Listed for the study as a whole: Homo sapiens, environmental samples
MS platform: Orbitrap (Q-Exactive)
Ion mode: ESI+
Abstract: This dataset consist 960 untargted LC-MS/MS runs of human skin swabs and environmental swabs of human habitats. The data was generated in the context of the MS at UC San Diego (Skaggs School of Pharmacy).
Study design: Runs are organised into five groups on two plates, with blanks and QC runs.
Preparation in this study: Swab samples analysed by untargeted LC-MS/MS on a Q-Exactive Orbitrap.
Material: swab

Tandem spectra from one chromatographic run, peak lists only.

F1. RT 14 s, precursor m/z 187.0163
- MAJOR: 83.0867; 88.0220; 123.0822; 154.0581
- MINOR: 81.0709; 84.0456; 95.0866; 99.0817; 115.0514; 126.0643; 127.0404; 127.0766; 141.0918; 151.0767

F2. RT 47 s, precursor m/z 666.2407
- MAJOR: 151.0389; 303.0859; 304.0894
- MINOR: 123.0457; 139.0389; 147.0458; 152.0424; 163.0388; 165.0545; 181.0493; 193.0496; 285.0749

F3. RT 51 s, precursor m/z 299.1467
- MAJOR: 85.0298; 95.0505; 99.0455; 109.0663; 112.0883; 116.0722; 151.0392; 167.0724; 187.0080; 215.0598; 241.1050; 281.1039; 281.1424; 283.1667

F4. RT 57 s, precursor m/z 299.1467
- MAJOR: 299.1512
- MINOR: 95.0506; 99.0455; 107.0869; 109.0663; 112.0886; 125.0977; 143.1082; 151.0408; 171.0856; 180.0936; 181.0521; 241.1087; 281.1426

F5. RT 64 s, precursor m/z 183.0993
- MAJOR: 113.9639; 125.0598; 183.0992
- MINOR: 95.0496; 95.0860; 97.0652; 99.0444; 123.0443; 123.0806; 131.9743; 139.0752; 141.9585; 159.9691; 165.0905

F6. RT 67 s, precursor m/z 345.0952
- MAJOR: 114.0930; 123.0442; 147.0440; 165.0570; 193.0525
- MINOR: 163.0388; 170.1200; 177.0569; 181.0497; 182.0557; 183.0673; 194.0555; 200.1029; 327.0926

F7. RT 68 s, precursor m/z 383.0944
- MAJOR: 140.0681; 383.0943
- MINOR: 85.0294; 103.0403; 104.1082; 114.0929; 127.0406; 145.0514; 184.0759; 185.0417; 215.0338; 221.0453; 232.1115; 367.0861

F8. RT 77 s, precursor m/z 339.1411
- MAJOR: 208.1080; 339.1408
- MINOR: 93.0713; 95.0504; 109.0659; 114.0925; 140.0693; 151.0775; 181.0855; 190.1005; 281.1014; 321.1361; 323.1176; 323.1530

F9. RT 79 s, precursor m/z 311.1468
- MAJOR: 151.0389; 311.1456
- MINOR: 81.0341; 85.0298; 109.0298; 111.0456; 112.0884; 125.0614; 158.0833; 169.0495; 267.1250; 293.1403; 295.0817; 295.1546

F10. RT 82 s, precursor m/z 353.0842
- MAJOR: 143.1178; 353.0840
- MINOR: 104.1085; 116.0720; 136.0770; 143.0832; 144.1225; 165.0573; 166.0875; 171.1153; 181.0508; 182.0836; 309.1023; 337.1301

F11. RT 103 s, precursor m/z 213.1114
- MAJOR: 81.0704; 85.0653; 93.0703; 95.0859; 107.0858; 109.0650; 127.1117; 129.0546; 135.0804; 149.0960; 153.0908; 155.1065; 195.1014; 213.1100

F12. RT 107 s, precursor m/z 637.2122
- MAJOR: 123.0441; 139.0389; 165.0545; 291.0859
- MINOR: 124.0475; 140.0421; 147.0439; 151.0390; 166.0580; 169.0492; 185.0808; 207.0649; 273.0750; 292.0891
